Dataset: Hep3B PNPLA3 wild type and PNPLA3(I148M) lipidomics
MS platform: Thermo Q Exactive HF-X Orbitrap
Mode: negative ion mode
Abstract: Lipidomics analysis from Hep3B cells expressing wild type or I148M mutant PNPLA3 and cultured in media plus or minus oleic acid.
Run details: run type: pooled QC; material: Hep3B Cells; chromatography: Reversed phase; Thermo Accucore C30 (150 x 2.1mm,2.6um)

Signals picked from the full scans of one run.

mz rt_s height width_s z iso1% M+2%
752.5240 706 1.6e6 11 1 55 15
865.5918 706 1.1e6 12 1 56 -
737.5833 706 8.3e5 12 1 47 12
796.5987 706 2.7e6 12 - - -
878.5921 706 1.4e6 15 1 52 18
790.5623 709 2.2e7 14 1 47 13
852.5764 709 5.0e6 15 1 52 -
1096.7000 709 5.4e5 8 1 83 31
709.5524 712 3.8e6 7 1 42 11
239.0594 712 1.4e6 9 - - -
858.5502 712 6.7e5 15 1 49 -
1099.2720 712 4.5e6 8 1 100 102
223.0280 712 2.2e6 9 - - -
1167.2591 712 5.5e5 9 1 108 96
313.0785 712 4.8e5 9 1 20 12
740.5244 715 1.1e7 10 1 48 -
775.5504 715 2.4e6 12 - - -
801.5658 715 2.3e6 10 - - -
854.5915 716 6.1e6 21 1 56 16
764.5239 717 3.2e7 8 1 48 -
702.5085 717 3.6e6 10 1 44 12
832.5111 717 8.6e5 9 1 46 -
887.5660 718 1.0e7 6 1 52 15
816.5770 719 7.1e6 22 1 50 14
911.5659 719 1.1e6 6 1 59 28
766.5387 721 1.8e7 10 1 46 13
728.5243 723 6.5e6 10 1 45 12
722.5138 723 2.2e6 8 1 48 13
840.5765 724 1.3e6 15 1 48 -
582.5105 726 3.2e7 7 1 39 9
778.5390 726 2.9e6 10 1 47 14
536.5047 726 2.7e6 7 1 38 6
572.4817 726 1.3e6 9 1 34 32
599.5006 726 1.1e6 9 1 38 9
650.4981 727 1.6e7 8 1 42 10
752.5242 727 1.4e7 7 1 45 13
820.5116 727 5.9e5 7 1 37 13
748.5296 728 2.7e6 10 1 50 -
774.5294 731 1.5e6 13 1 48 -
793.6292 731 6.8e5 34 1 53 -
899.5661 732 1.1e6 6 1 56 23
812.5454 732 9.4e6 11 1 48 14
836.5446 732 1.7e6 11 1 49 23
813.5974 732 1.5e6 32 - - -
814.6011 735 8.1e5 31 - - -
248.9603 737 3.1e6 16 1 5 -
761.5350 737 4.0e5 14 - - -
754.5398 741 8.3e5 9 1 45 19
687.4974 741 7.1e5 11 1 45 10
842.5936 743 1.0e6 16 1 84 35
713.5131 743 5.3e5 11 - - -
676.5138 744 1.4e6 7 1 42 9
904.6076 744 1.3e6 7 1 56 -
715.5751 744 6.3e5 8 1 58 -
838.5972 744 4.7e5 9 1 51 -
775.5979 745 1.3e7 8 1 47 12
878.5921 745 6.3e6 7 1 54 -
913.5812 745 2.0e6 6 1 53 18
608.5260 745 1.8e6 7 1 40 12
880.6067 746 4.8e6 8 1 52 16
740.5242 747 3.6e6 8 1 48 -
846.5488 747 2.1e6 6 1 49 14
1535.1737 747 4.2e5 6 1 88 -
778.5611 748 1.1e8 6 1 46 12
1512.1206 748 1.3e6 5 1 106 39
718.5402 749 2.4e6 6 1 50 16
1538.1368 749 5.0e6 7 1 86 45
887.5655 749 5.0e6 7 1 53 -
214.4984 749 6.0e5 10 - - -
816.5534 750 5.5e6 8 1 54 -
804.4880 750 2.2e6 13 1 45 -
793.5568 750 2.0e6 15 1 40 21
874.5713 750 8.1e5 14 - - -
805.5092 750 8.0e5 11 - - -
201.1435 750 6.7e5 14 - - -
804.4354 750 5.4e5 8 - - -
1632.1395 750 5.4e5 11 1 102 49
935.5383 750 4.9e5 6 - - -
766.5401 751 5.1e6 17 1 48 -
906.6228 751 1.1e6 10 1 52 -
804.5766 752 3.4e8 14 1 49 13
1564.1525 752 1.3e7 9 1 91 50
745.5587 752 3.5e6 12 - - -
797.9681 752 1.2e6 9 - - -
811.2675 752 1.2e6 9 - - -
812.2826 752 6.1e5 8 - - -
798.9585 752 5.3e5 8 - - -
201.1495 753 6.1e5 12 - - -
872.5634 754 5.1e6 15 1 52 -
1550.1165 754 1.7e6 8 1 106 57
934.5354 754 7.7e5 15 - - -
804.4140 754 5.2e5 5 1 66 -
806.0159 754 5.1e5 10 - - -
875.5696 754 4.6e5 9 - - -
790.5399 755 4.3e7 8 1 50 14
746.5605 755 8.9e5 11 - - -
805.9869 755 4.6e5 11 - - -
804.5060 755 1.4e6 14 2 67 -
821.5679 755 5.8e5 21 1 60 -
858.5277 755 5.7e5 5 1 58 -
